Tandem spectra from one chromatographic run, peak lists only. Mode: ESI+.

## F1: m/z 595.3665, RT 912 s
1) 156.081/749
2) 228.142/687
3) 245.126/612
4) 259.125/637
5) 355.257/624
6) 388.876/649
7) 435.320/624
8) 469.243/999
9) 513.396/749
10) 513.978/649

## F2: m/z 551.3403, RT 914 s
1) 96.936/595
2) 171.064/975
3) 226.950/892
4) 267.171/595
5) 299.268/749
6) 343.037/642
7) 463.691/666
8) 465.238/999
9) 466.244/832
10) 481.197/619

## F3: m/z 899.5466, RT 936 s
1) 129.097/289
2) 178.963/322
3) 204.091/322
4) 226.950/999
5) 299.188/269
6) 327.206/269
7) 329.250/250
8) 744.750/302
9) 813.786/269
10) 897.600/309

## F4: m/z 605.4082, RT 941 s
1) 200.958/894
2) 206.964/999
3) 227.208/929
4) 253.191/806
5) 256.148/771
6) 335.182/771
7) 338.111/806
8) 436.941/982
9) 452.305/771
10) 464.248/946

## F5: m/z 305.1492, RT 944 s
1) 106.893/357
2) 117.993/422
3) 125.899/382
4) 149.026/999
5) 173.051/349
6) 178.905/414
7) 283.689/422
8) 285.236/390
9) 302.285/366
10) 303.227/374

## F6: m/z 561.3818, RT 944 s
1) 260.890/937
2) 285.267/999
3) 319.177/791
4) 323.265/916
5) 378.858/999
6) 396.039/770
7) 457.952/854
8) 467.741/916
9) 540.343/791
10) 559.296/833

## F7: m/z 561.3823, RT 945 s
1) 103.955/842
2) 235.213/842
3) 317.001/823
4) 332.894/842
5) 430.871/999
6) 525.759/881
7) 529.311/764
8) 553.149/862
9) 559.374/823
10) 559.428/803

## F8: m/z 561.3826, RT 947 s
1) 134.083/749
2) 261.149/783
3) 324.261/749
4) 349.177/999
5) 439.033/683
6) 448.041/766
7) 479.032/899
8) 492.177/816
9) 520.815/733
10) 559.525/683

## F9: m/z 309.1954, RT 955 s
1) 88.876/281
2) 95.083/293
3) 142.126/325
4) 151.913/281
5) 220.990/337
6) 267.277/306
7) 278.321/287
8) 284.291/425
9) 307.162/999
10) 307.253/444

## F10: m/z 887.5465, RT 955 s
1) 128.880/309
2) 226.950/250
3) 323.100/410
4) 365.112/274
5) 444.302/274
6) 559.529/286
7) 645.346/999
8) 646.343/672
9) 647.361/357
10) 767.508/297

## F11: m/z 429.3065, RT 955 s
1) 171.054/903
2) 181.025/980
3) 226.953/864
4) 279.724/788
5) 328.406/788
6) 357.692/845
7) 371.257/999
8) 426.384/768
9) 427.247/941
10) 427.292/788

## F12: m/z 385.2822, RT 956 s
1) 90.977/817
2) 120.847/999
3) 184.888/708
4) 210.882/763
5) 226.974/872
6) 250.163/999
7) 282.737/708
8) 333.286/908
9) 344.657/799
10) 383.260/727

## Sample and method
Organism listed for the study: Microbial and fungal isolates from lichen
Mass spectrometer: maXis
This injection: material: agar culture extract
Study: Lichen isolates
